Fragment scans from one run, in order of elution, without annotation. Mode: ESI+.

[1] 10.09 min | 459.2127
mzs <- c(123.0408, 255.1154, 181.0813, 197.0742, 179.0665, 137.0547, 193.0818, 329.1493, 183.0605, 123.0785, 211.0900, 195.0959, 457.3351, 457.2252, 237.1085, 223.0897, 311.1384, 269.1305, 121.0613, 164.0769, 271.1092, 165.0854, 165.0505, 109.0646, 221.1091, 169.0847, 207.0947, 267.1155)
intensities <- c(100, 63, 63, 59, 36, 36, 32, 31, 28, 28, 24, 24, 23, 22, 22, 20, 20, 19, 18, 18, 17, 16, 16, 14, 14, 14, 14, 14)

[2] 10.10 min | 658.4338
mzs <- c(658.4324, 308.2529, 145.0592, 280.2593, 251.2333, 413.2941, 395.2831, 255.1163, 326.2640, 106.0475, 181.0806, 163.0702, 655.5511, 233.2240, 123.0404, 656.5548, 329.1517, 341.1508, 385.1779, 309.2584, 137.0553, 197.0739, 281.2614, 295.1472, 195.0957, 414.2921, 396.2880, 193.0786)
intensities <- c(100, 40, 31, 29, 20, 20, 17, 12, 12, 11, 11, 11, 10, 10, 10, 9, 9, 9, 8, 8, 8, 7, 7, 7, 6, 6, 6, 6)

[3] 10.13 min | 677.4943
mzs <- c(677.4934, 590.4610, 435.2748, 123.0407, 329.1521, 197.0742, 209.0749, 675.4284, 137.0553, 193.0797, 591.4678, 369.1828, 179.0655, 183.0608, 251.1215, 659.4855, 128.0295, 181.0803, 211.0898, 538.5021, 674.5515, 255.1149, 675.5351, 675.3141, 195.0939, 436.2795, 237.1041, 253.0996)
intensities <- c(100, 11, 11, 8, 7, 6, 6, 6, 6, 5, 4, 4, 3, 3, 3, 3, 3, 3, 3, 3, 3, 3, 3, 3, 3, 3, 3, 3)

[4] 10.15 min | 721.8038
mzs <- c(721.8018, 123.0397, 197.0757, 237.1055, 255.1154, 137.0558, 181.0803, 209.0760, 193.0807, 323.1394, 329.1504, 211.0890, 195.0967, 403.1867, 295.1461, 341.1495, 505.3253, 271.1103, 351.1383, 269.1320, 345.1480, 235.1245, 235.0913, 283.1102, 719.3913, 399.1900, 183.0584, 719.5066)
intensities <- c(100, 8, 5, 5, 5, 5, 4, 4, 4, 3, 3, 3, 3, 3, 3, 3, 2, 2, 2, 2, 2, 2, 2, 2, 2, 2, 2, 2)

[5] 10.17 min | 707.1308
mzs <- c(707.1279, 123.0399, 329.1505, 183.0590, 197.0752, 181.0818, 385.1787, 137.0559, 193.0796, 403.1877, 255.1174, 295.1465, 237.1056, 209.0750, 387.1924, 251.1223, 381.2226, 351.1717, 165.0872, 705.3432, 293.1329, 271.1111, 399.1872, 179.0646, 195.0971, 447.2823, 177.0882, 117.0890)
intensities <- c(100, 11, 7, 5, 5, 5, 4, 4, 4, 4, 4, 3, 3, 3, 3, 3, 3, 3, 3, 3, 2, 2, 2, 2, 2, 2, 2, 2)

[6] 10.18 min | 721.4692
mzs <- c(721.4688, 123.0403, 255.1143, 197.0739, 211.0893, 137.0553, 329.1530, 181.0825, 209.0734, 237.1053, 403.1892, 179.1027, 195.0965, 341.1481, 498.2704, 267.1154, 235.0858, 253.0994, 311.1400, 363.1729, 397.1730, 295.1481, 415.1867, 519.3226, 401.2017, 177.0841, 179.0638, 719.3287)
intensities <- c(100, 10, 10, 8, 8, 8, 7, 7, 7, 6, 6, 5, 4, 4, 4, 4, 4, 4, 4, 4, 4, 4, 4, 4, 4, 4, 4, 3)

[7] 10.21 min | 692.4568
mzs <- c(692.4551, 123.0416, 329.1514, 181.0805, 255.1143, 137.0539, 197.0761, 237.1056, 195.0979, 209.0777, 689.5598, 369.1838, 193.0813, 385.1783, 271.1089, 689.3688, 223.0910, 117.0905, 311.1433, 403.1914, 387.1918, 689.5048, 381.1815, 341.1546, 446.2798, 323.1391, 690.5106, 211.0928)
intensities <- c(100, 9, 7, 5, 4, 4, 4, 4, 3, 3, 3, 3, 3, 3, 3, 3, 3, 2, 2, 2, 2, 2, 2, 2, 2, 2, 2, 2)

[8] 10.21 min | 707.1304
mzs <- c(707.1301, 672.3741, 123.0406, 329.1520, 197.0746, 181.0798, 671.3765, 255.1157, 195.0960, 137.0562, 209.0737, 211.0905, 403.1910, 295.1490, 387.1934, 193.0809, 385.1767, 313.1574, 705.3575, 253.1021, 351.1693, 323.1399, 399.1923, 123.0779, 179.0647, 705.4015, 271.1116, 153.0492)
intensities <- c(100, 10, 8, 7, 6, 6, 6, 6, 5, 5, 4, 4, 4, 4, 3, 3, 3, 3, 3, 3, 3, 3, 3, 3, 3, 3, 2, 2)

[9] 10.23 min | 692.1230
mzs <- c(692.1230, 123.0403, 255.1161, 137.0569, 197.0760, 329.1523, 181.0808, 689.5294, 195.0970, 209.0781, 193.0812, 387.1944, 389.2402, 385.1818, 237.1074, 211.0910, 251.1245, 177.0880, 223.0929, 267.1151, 341.1520, 689.3531, 115.0742, 117.0895, 179.1020, 253.1010, 153.0494, 175.1319)
intensities <- c(100, 8, 7, 6, 6, 6, 5, 5, 4, 4, 4, 4, 4, 3, 3, 3, 2, 2, 2, 2, 2, 2, 2, 2, 2, 2, 2, 2)

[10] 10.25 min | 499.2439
mzs <- c(123.0409, 237.1069, 255.1180, 181.0827, 193.0833, 197.0780, 223.0929, 137.0547, 209.0753, 221.1131, 295.1460, 309.1608, 195.0972, 177.0849, 253.1019, 497.2660, 235.1288, 179.0657, 497.2289, 499.2460, 251.1217, 267.1169, 211.0915, 121.0627, 369.1816, 295.1093, 179.1011, 311.1401)
intensities <- c(100, 53, 51, 50, 44, 43, 41, 39, 35, 34, 33, 31, 28, 28, 26, 26, 24, 24, 24, 24, 23, 22, 21, 19, 19, 18, 18, 17)

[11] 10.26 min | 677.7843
mzs <- c(677.7817, 123.0398, 329.1542, 181.0813, 137.0569, 675.4355, 197.0769, 195.0973, 237.1092, 223.0914, 267.1200, 193.0818, 255.1193, 183.0600, 209.0751, 369.1804, 313.1582, 341.1575, 271.1127, 207.0975, 211.0902, 675.1783, 674.9256, 381.1848, 235.1265, 675.3138, 253.1003, 385.1776)
intensities <- c(100, 9, 5, 5, 5, 4, 4, 4, 4, 4, 3, 3, 3, 3, 3, 3, 3, 3, 3, 3, 3, 2, 2, 2, 2, 2, 2, 2)

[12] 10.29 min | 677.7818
mzs <- c(677.7815, 123.0411, 329.1517, 211.0896, 209.0765, 181.0813, 295.1487, 675.4327, 137.0560, 237.1094, 675.5140, 255.1189, 193.0822, 197.0736, 353.1487, 341.1519, 253.0984, 235.1299, 153.0488, 271.1119, 179.0655, 675.3637, 313.1546, 403.1886, 351.1696, 207.0945, 385.1819, 195.0964)
intensities <- c(100, 11, 6, 5, 5, 5, 5, 5, 4, 3, 3, 3, 3, 3, 3, 3, 3, 3, 3, 3, 2, 2, 2, 2, 2, 2, 2, 2)

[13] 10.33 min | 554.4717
mzs <- c(264.2657, 312.2491, 551.6261, 123.0408, 252.2668, 282.2766, 265.2686, 237.2188, 137.0560, 219.2079, 181.0819, 313.2533, 237.1071, 135.1149, 123.1157, 552.6285, 193.0813, 76.0395, 197.0753, 209.0732, 121.1009, 255.1177, 179.0666, 295.1460, 251.1211, 179.1036, 121.0598, 538.5191)
intensities <- c(100, 35, 26, 26, 23, 23, 21, 20, 14, 12, 12, 11, 11, 9, 8, 8, 8, 7, 7, 7, 6, 6, 6, 6, 6, 6, 5, 5)

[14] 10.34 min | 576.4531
mzs <- c(576.4523, 123.0401, 137.0566, 181.0829, 255.1177, 197.0781, 334.2312, 329.1525, 193.0803, 237.1072, 195.0970, 573.4770, 271.1120, 573.4078, 209.0759, 183.0601, 177.0860, 574.4744, 251.1184, 217.1028, 235.1293, 223.0926, 211.0928, 311.1429, 297.1284, 313.1593, 253.1349, 239.1194)
intensities <- c(100, 14, 10, 9, 8, 8, 8, 7, 6, 6, 6, 5, 5, 5, 4, 4, 4, 4, 3, 3, 3, 3, 3, 3, 3, 3, 3, 3)

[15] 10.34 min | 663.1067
mzs <- c(663.1057, 123.0406, 329.1531, 255.1190, 197.0762, 181.0821, 661.4969, 237.1047, 137.0566, 283.1120, 193.0826, 661.3264, 195.0979, 211.0932, 341.1530, 209.0765, 164.0794, 251.1194, 311.1434, 295.1504, 183.0642, 351.1806, 343.1669, 271.1123, 223.0921, 661.4182, 323.1409, 659.5488)
intensities <- c(100, 9, 6, 6, 6, 5, 4, 4, 4, 4, 3, 3, 3, 3, 3, 3, 3, 3, 3, 3, 2, 2, 2, 2, 2, 2, 2, 2)

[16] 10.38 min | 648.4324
mzs <- c(648.4302, 329.1528, 123.0405, 255.1174, 197.0754, 137.0567, 645.5186, 209.0747, 181.0820, 345.1475, 183.0619, 341.1521, 195.0982, 211.0918, 343.1643, 271.1122, 193.0823, 438.2839, 267.1178, 447.2881, 403.1928, 585.5087, 251.1194, 139.0731, 295.1465, 646.5220, 311.1441, 586.5167)
intensities <- c(100, 11, 11, 7, 6, 5, 5, 4, 4, 4, 4, 4, 3, 3, 3, 3, 3, 3, 3, 3, 3, 3, 3, 2, 2, 2, 2, 2)

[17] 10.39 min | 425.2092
mzs <- c(123.0404, 165.0893, 181.0816, 295.1479, 423.2265, 425.2096, 237.1066, 193.0816, 177.0883, 423.1954, 163.0706, 223.0915, 209.0788, 422.3385, 195.0956, 121.0608, 221.1117, 255.1176, 423.3422, 235.1275, 253.1012, 137.0558, 179.1020, 197.0769, 183.0620, 191.1022, 277.1400, 179.0678)
intensities <- c(100, 98, 57, 41, 36, 34, 34, 34, 32, 31, 31, 30, 30, 29, 27, 27, 26, 26, 25, 25, 25, 24, 23, 22, 20, 20, 19, 18)

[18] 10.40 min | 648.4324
mzs <- c(648.4308, 123.0406, 329.1505, 197.0759, 255.1166, 181.0817, 645.5271, 195.0963, 341.1523, 271.1085, 137.0550, 345.1482, 585.5127, 237.1079, 193.0820, 209.0779, 311.1417, 646.5361, 223.0901, 251.1225, 387.1965, 343.1669, 645.3376, 323.1455, 295.1480, 447.2889, 389.2455, 621.4000)
intensities <- c(100, 9, 8, 7, 5, 5, 5, 4, 4, 4, 3, 3, 3, 3, 3, 3, 3, 3, 3, 3, 2, 2, 2, 2, 2, 2, 2, 2)

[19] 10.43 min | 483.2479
mzs <- c(123.0404, 237.1074, 181.0814, 223.0911, 193.0813, 221.1104, 209.0773, 195.0966, 481.2706, 235.1293, 255.1158, 177.0861, 481.2350, 137.0557, 251.1217, 483.2516, 253.1375, 295.1487, 351.1685, 211.0902, 179.1018, 163.0726, 335.1780, 293.1347, 293.1676, 197.0730, 277.1385, 123.0784)
intensities <- c(100, 60, 56, 52, 49, 41, 36, 35, 35, 34, 32, 32, 31, 29, 29, 28, 28, 26, 22, 22, 21, 21, 21, 21, 20, 20, 20, 18)

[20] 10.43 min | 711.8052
mzs <- c(711.8022, 123.0404, 209.0758, 197.0769, 329.1530, 255.1162, 295.1471, 267.1164, 181.0795, 237.1077, 137.0566, 223.0896, 195.0959, 179.0663, 221.1124, 193.0807, 271.1137, 253.1007, 115.0732, 403.1887, 351.1750, 369.1834, 283.1139, 367.1696, 381.1842, 349.1935, 415.1903, 177.0872)
intensities <- c(100, 11, 9, 8, 8, 8, 8, 7, 7, 7, 6, 5, 5, 5, 5, 5, 4, 4, 4, 4, 3, 3, 3, 3, 3, 3, 3, 3)

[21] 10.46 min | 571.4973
mzs <- c(571.4977, 552.5271, 284.2912, 569.4829, 266.2814, 553.5289, 534.5180, 181.0824, 123.0407, 285.2944, 193.0831, 268.2616, 137.0557, 197.0771, 329.1519, 237.1069, 295.1475, 209.0750, 223.0929, 535.5211, 195.0974, 267.1184, 302.2996, 183.0590, 211.0916, 253.1022, 109.1008, 121.0601)
intensities <- c(100, 34, 25, 16, 12, 11, 10, 9, 9, 5, 5, 5, 4, 4, 4, 4, 4, 4, 4, 4, 4, 3, 3, 3, 3, 3, 3, 3)

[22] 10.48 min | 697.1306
mzs <- c(697.1285, 123.0408, 209.0760, 137.0564, 329.1504, 193.0802, 197.0768, 255.1165, 237.1075, 341.1494, 179.0643, 267.1191, 195.0985, 385.1784, 271.1112, 211.0924, 381.1849, 695.3461, 181.0833, 367.1706, 253.1031, 313.1569, 337.1603, 295.1490, 383.1975, 395.2414, 365.1552, 387.1866)
intensities <- c(100, 11, 6, 5, 5, 5, 4, 4, 4, 4, 3, 3, 3, 3, 3, 3, 3, 3, 3, 3, 3, 3, 2, 2, 2, 2, 2, 2)

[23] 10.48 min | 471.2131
mzs <- c(123.0407, 209.0769, 181.0827, 197.0765, 193.0803, 137.0560, 267.1162, 237.1056, 195.0982, 255.1176, 223.0913, 179.0654, 121.0610, 253.1036, 207.0965, 281.1336, 469.2713, 183.0602, 469.2330, 235.1272, 211.0920, 109.1006, 221.1091, 165.0502, 237.1410, 239.0850, 341.1530, 249.1086)
intensities <- c(100, 62, 48, 46, 45, 42, 39, 38, 37, 37, 33, 30, 28, 28, 26, 24, 23, 22, 22, 21, 21, 18, 17, 16, 16, 16, 16, 16)

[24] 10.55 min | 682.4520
mzs <- c(682.4520, 123.0402, 181.0818, 193.0820, 137.0560, 197.0767, 209.0753, 237.1067, 255.1183, 325.1574, 329.1525, 195.0954, 251.1221, 267.1165, 179.0663, 253.0999, 381.1843, 311.1380, 309.1654, 179.1034, 365.1834, 679.4392, 395.1943, 295.1470, 341.1532, 313.1580, 323.1400, 369.1830)
intensities <- c(100, 11, 8, 7, 6, 5, 5, 5, 5, 5, 5, 4, 4, 4, 4, 3, 3, 3, 3, 3, 3, 3, 3, 3, 3, 3, 2, 2)

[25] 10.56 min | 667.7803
mzs <- c(667.7773, 665.5220, 137.0552, 181.0816, 195.0972, 123.0401, 255.1176, 197.0751, 329.1521, 209.0763, 193.0816, 237.1072, 467.2989, 183.0613, 365.1914, 221.1134, 325.2278, 325.1581, 239.1219, 267.1167, 253.1374, 295.1453, 409.2587, 311.1433, 563.3699, 381.1801, 223.0924, 293.1323)
intensities <- c(100, 72, 6, 6, 5, 5, 5, 4, 4, 3, 3, 3, 3, 3, 3, 2, 2, 2, 2, 2, 2, 2, 2, 2, 2, 2, 2, 2)

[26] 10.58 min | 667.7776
mzs <- c(667.7765, 665.5195, 123.0406, 329.1532, 137.0556, 197.0762, 181.0810, 237.1044, 255.1169, 323.1397, 209.0763, 409.2582, 221.1125, 251.1210, 195.0975, 253.1004, 193.0828, 621.4106, 438.2824, 447.2873, 295.1484, 563.3649, 381.1801, 267.1151, 389.2432, 369.1832, 665.3356, 367.1662)
intensities <- c(100, 21, 5, 4, 4, 3, 3, 3, 3, 3, 2, 2, 2, 2, 2, 2, 2, 2, 2, 2, 2, 2, 2, 2, 2, 2, 1, 1)

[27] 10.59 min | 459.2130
mzs <- c(123.0401, 255.1174, 181.0820, 197.0755, 137.0561, 183.0592, 269.1311, 221.1114, 179.0653, 329.1511, 193.0806, 253.1009, 237.1056, 123.0788, 457.3162, 457.2382, 165.0492, 251.1201, 457.3469, 195.0976, 210.0777, 223.0915, 209.0738, 179.1030, 459.2130, 235.1278, 325.1607, 456.3302)
intensities <- c(100, 55, 48, 44, 42, 33, 29, 22, 21, 20, 19, 19, 18, 18, 17, 16, 16, 16, 15, 15, 15, 14, 14, 12, 12, 12, 12, 12)

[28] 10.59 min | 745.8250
mzs <- c(745.8245, 123.0398, 197.0770, 195.0970, 181.0821, 743.5999, 255.1174, 329.1531, 237.1059, 403.1872, 387.1914, 295.1484, 253.1000, 137.0544, 742.5924, 209.0774, 369.1803, 193.0802, 443.2184, 743.4028, 311.1431, 183.0608, 385.1753, 235.1266, 211.0905, 223.0887, 441.2028, 267.1173)
intensities <- c(100, 7, 6, 5, 5, 4, 4, 4, 3, 3, 3, 3, 3, 3, 3, 3, 3, 2, 2, 2, 2, 2, 2, 2, 2, 2, 2, 2)

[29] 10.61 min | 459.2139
mzs <- c(123.0398, 181.0814, 255.1150, 197.0769, 137.0544, 269.1326, 183.0606, 457.3298, 193.0818, 195.0963, 138.0629, 329.1535, 253.1001, 457.2337, 177.0854, 267.1166, 165.0509, 211.0907, 123.0807, 403.3102, 403.2734, 237.1074, 311.1422, 139.0716, 179.0672, 253.1361, 223.0905, 219.1328)
intensities <- c(100, 81, 69, 68, 53, 49, 43, 33, 28, 28, 27, 27, 25, 21, 20, 20, 20, 19, 18, 17, 16, 15, 14, 14, 14, 13, 12, 12)

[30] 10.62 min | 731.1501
mzs <- c(731.1490, 123.0413, 729.6063, 181.0813, 255.1150, 385.1793, 137.0558, 727.6005, 329.1515, 728.6134, 223.0902, 387.1976, 209.0757, 197.0753, 195.0958, 237.1084, 341.1543, 729.3511, 295.1479, 447.2841, 669.5666, 193.0825, 413.1684, 729.4658, 251.1226, 313.1588, 351.2232, 427.2217)
intensities <- c(100, 4, 4, 4, 3, 3, 3, 3, 3, 3, 3, 3, 3, 2, 2, 2, 2, 2, 2, 2, 2, 2, 2, 2, 2, 2, 2, 2)

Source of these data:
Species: Mus musculus
MS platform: maXis
Preparation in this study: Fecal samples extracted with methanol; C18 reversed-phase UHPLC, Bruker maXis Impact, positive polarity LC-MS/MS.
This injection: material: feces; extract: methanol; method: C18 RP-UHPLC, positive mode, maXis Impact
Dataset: SEED Mouse Fecal
Keywords: mouse, fecal, SEED
